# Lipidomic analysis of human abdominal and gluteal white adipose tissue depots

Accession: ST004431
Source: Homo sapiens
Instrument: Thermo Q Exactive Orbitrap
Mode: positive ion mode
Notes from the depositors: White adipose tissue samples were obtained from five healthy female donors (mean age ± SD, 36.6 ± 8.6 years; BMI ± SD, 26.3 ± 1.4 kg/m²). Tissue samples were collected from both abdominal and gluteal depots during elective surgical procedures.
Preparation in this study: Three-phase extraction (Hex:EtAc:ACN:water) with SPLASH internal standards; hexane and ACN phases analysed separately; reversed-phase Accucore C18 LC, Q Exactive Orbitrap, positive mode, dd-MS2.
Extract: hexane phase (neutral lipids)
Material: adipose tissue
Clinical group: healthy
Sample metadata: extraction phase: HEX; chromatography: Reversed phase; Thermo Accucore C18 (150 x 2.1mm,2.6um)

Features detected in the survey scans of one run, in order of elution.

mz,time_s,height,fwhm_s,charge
399.1788,238,5.6e5,514,-
682.3644,238,3.1e5,178,-
350.3270,238,3.0e5,162,1
256.2640,238,2.2e5,48,-
628.4995,238,9.3e4,107,-
373.9003,238,8.8e4,255,-
298.3473,241,2.2e5,104,-
544.4229,241,6.2e4,93,-
618.3498,241,5.5e4,29,-
493.1233,241,5.0e4,32,-
358.3685,243,5.6e5,103,1
317.2692,243,2.9e5,11,-
301.2936,243,1.1e5,500,-
453.3988,243,8.9e4,120,-
429.2619,243,6.8e4,107,-
374.0637,243,5.4e4,35,-
342.2279,243,4.9e4,29,-
476.3077,246,8.0e4,90,-
327.2170,246,7.6e4,24,-
315.2728,246,5.9e4,24,-
518.3700,249,2.3e5,11,-
305.9127,249,1.5e5,434,-
368.2204,249,9.9e4,218,-
430.3900,251,5.8e5,16,1
584.4739,251,1.4e5,205,1
400.1822,251,1.2e5,213,-
337.2741,251,5.9e4,13,-
838.7490,251,5.4e4,51,-
554.1771,254,4.2e5,21,1
535.9033,254,2.8e5,98,-
496.4218,254,2.7e5,170,1
371.1018,254,1.8e5,19,-
683.3677,254,1.2e5,162,-
452.3383,254,6.2e4,40,-
689.4933,257,1.7e5,107,2
711.5061,257,1.2e5,99,2
466.4115,257,8.8e4,27,-
391.8299,257,6.9e4,48,-
734.0206,257,6.5e4,53,-
407.2843,259,4.6e5,351,-
452.3956,259,3.4e5,138,-
667.4799,259,2.1e5,101,2
469.8637,259,1.1e5,128,-
904.6226,259,5.6e4,19,-
505.8564,259,5.2e4,27,-
645.4671,262,3.1e5,75,2
623.9556,262,2.0e5,114,-
369.3846,262,7.4e4,21,-
592.7551,262,7.3e4,32,-
302.2331,262,6.2e4,29,-
314.3421,262,5.4e4,13,-
493.1234,265,6.6e4,19,-
338.3423,265,6.6e4,43,-
294.2409,265,5.8e4,16,-
294.9394,265,5.7e4,27,-
861.5995,265,4.8e4,19,-
504.3246,267,4.0e5,11,-
408.3692,267,3.8e5,72,1
601.4406,267,3.7e5,101,2
391.3422,267,8.7e4,58,-
541.4514,267,7.0e4,115,-
356.2895,267,6.1e4,67,-
780.6715,267,5.6e4,35,-
282.2796,270,1.0e5,122,-
586.5422,270,6.2e4,59,-
579.4278,272,3.8e5,101,2
363.2934,272,2.6e5,117,-
458.4213,272,2.1e5,13,-
270.2797,272,1.6e5,72,-
385.2353,272,1.1e5,64,-
577.7455,272,1.1e5,72,-
712.6091,272,7.6e4,282,-
722.5944,272,6.3e4,35,-
340.3580,272,6.3e4,184,-
430.8544,272,5.9e4,24,-
427.3903,272,5.6e4,16,-
261.1114,272,5.0e4,40,-
364.3426,275,4.6e5,16,1
535.4016,275,4.0e5,93,1
623.4539,275,3.3e5,107,-
347.3162,275,2.5e5,13,-
533.7193,275,1.9e5,90,-
563.0701,275,1.6e5,69,-
400.3796,275,6.5e4,19,-
557.4144,278,4.3e5,85,2
548.7294,278,1.8e5,71,3
792.0629,278,1.7e5,87,-
385.2755,278,7.4e4,24,-
259.1329,278,6.0e4,61,-
308.2802,280,7.6e4,26,-
513.3885,283,3.6e5,96,2
491.3754,283,3.4e5,90,2
303.2900,283,3.1e5,11,-
519.0438,283,2.3e5,66,-
320.3166,283,1.5e5,11,-
325.2721,283,1.5e5,13,-
680.4814,283,7.1e4,16,-
663.4550,283,5.7e4,96,-
791.5614,286,2.2e5,85,-
814.0759,286,1.4e5,61,-
519.7128,286,9.9e4,61,-
627.5408,286,6.9e4,29,-
267.2323,286,6.4e4,24,-
488.8734,286,6.0e4,18,-
370.1289,286,5.6e4,24,-
534.3871,288,1.1e5,69,-
491.1129,288,8.1e4,168,-
499.0798,291,7.1e4,176,-
726.5250,294,2.9e5,61,-
363.2524,294,2.5e5,13,-
469.3627,294,2.2e5,87,-
705.0139,294,1.5e5,69,-
876.6634,294,1.2e5,82,-
656.5305,294,1.0e5,77,-
356.2787,294,9.6e4,18,-
592.4200,294,7.3e4,50,-
336.1291,294,6.6e4,26,-
362.2985,296,9.5e5,13,2
723.5895,296,4.5e5,16,1
519.3742,296,4.2e5,13,-
813.5745,296,1.4e5,74,-
563.4044,296,1.2e5,64,-
832.6370,296,1.2e5,106,1
414.1836,296,1.1e5,527,-
835.5869,296,8.4e4,69,2
466.4115,296,7.8e4,13,-
304.8961,296,7.2e4,231,-
294.2410,296,7.0e4,13,-
408.3094,299,1.5e5,112,-
578.0799,299,9.6e4,66,-
745.5881,299,7.1e4,24,-
458.4214,302,5.1e5,16,1
340.2851,302,4.0e5,11,-
548.3946,302,1.7e5,64,-
441.8882,302,1.0e5,423,-
415.1064,302,8.8e4,32,-
659.9843,304,1.2e6,66,1
340.3943,304,5.0e5,106,1
534.0537,304,1.8e5,61,-
612.5046,304,1.0e5,93,-
431.3846,304,1.0e5,56,-
422.3850,304,8.9e4,72,-
493.1234,304,8.6e4,21,-
411.1727,304,7.0e4,37,-
747.5353,307,6.0e5,58,2
769.5481,307,3.0e5,90,2
638.9744,307,1.8e5,64,-
356.9101,307,1.7e5,524,-
395.3892,307,1.5e5,19,-
788.6107,307,1.5e5,93,-
456.1413,307,7.7e4,168,-
279.1806,307,6.9e4,229,-
725.5219,309,8.6e5,69,2
504.7029,309,1.8e5,53,-
317.3055,309,1.7e5,42,-
744.5845,309,1.3e5,88,-
727.0267,309,1.1e5,58,-
528.9086,309,1.1e5,51,-
792.5649,309,1.1e5,77,-
338.3424,309,7.1e4,11,-
703.5090,312,1.1e6,74,2
628.1960,312,7.6e5,16,1
392.2655,312,1.9e5,381,-
594.9481,312,1.8e5,72,-
700.5581,312,1.4e5,69,-
1168.8533,312,1.0e5,56,-
544.4227,312,8.6e4,34,-
681.4958,315,1.3e6,74,2
444.4420,315,6.6e5,29,1
378.3583,315,8.9e4,144,-
337.2359,317,7.9e4,19,-
659.4827,320,1.7e6,69,1
310.3109,320,3.0e5,27,-
1080.8001,320,2.0e5,61,-
637.9713,323,1.4e6,72,-
966.6314,323,3.4e5,11,-
512.4684,323,2.1e5,11,-
328.3214,323,1.9e5,61,-
1037.7766,323,1.5e5,64,-
1124.8262,323,1.3e5,66,1
372.1367,323,1.2e5,482,-
780.6713,323,7.8e4,29,-
423.3300,325,2.4e5,53,-
518.4066,325,1.6e5,426,-
906.8449,325,7.4e4,40,-
593.9450,328,1.5e6,72,-
352.2465,328,2.0e5,338,-
568.4791,328,1.3e5,72,-
698.5941,328,9.3e4,133,-
505.3908,331,1.4e6,69,1
483.3779,331,9.5e5,64,2
803.5443,331,8.7e5,13,1
992.7469,331,2.8e5,67,-
413.2381,331,1.8e5,24,-
473.3253,331,1.6e5,16,-
798.5929,331,1.5e5,13,-
572.9349,331,1.4e5,72,-
391.2642,331,1.3e5,35,-
436.3118,331,1.1e5,16,-
413.2445,331,1.0e5,21,-
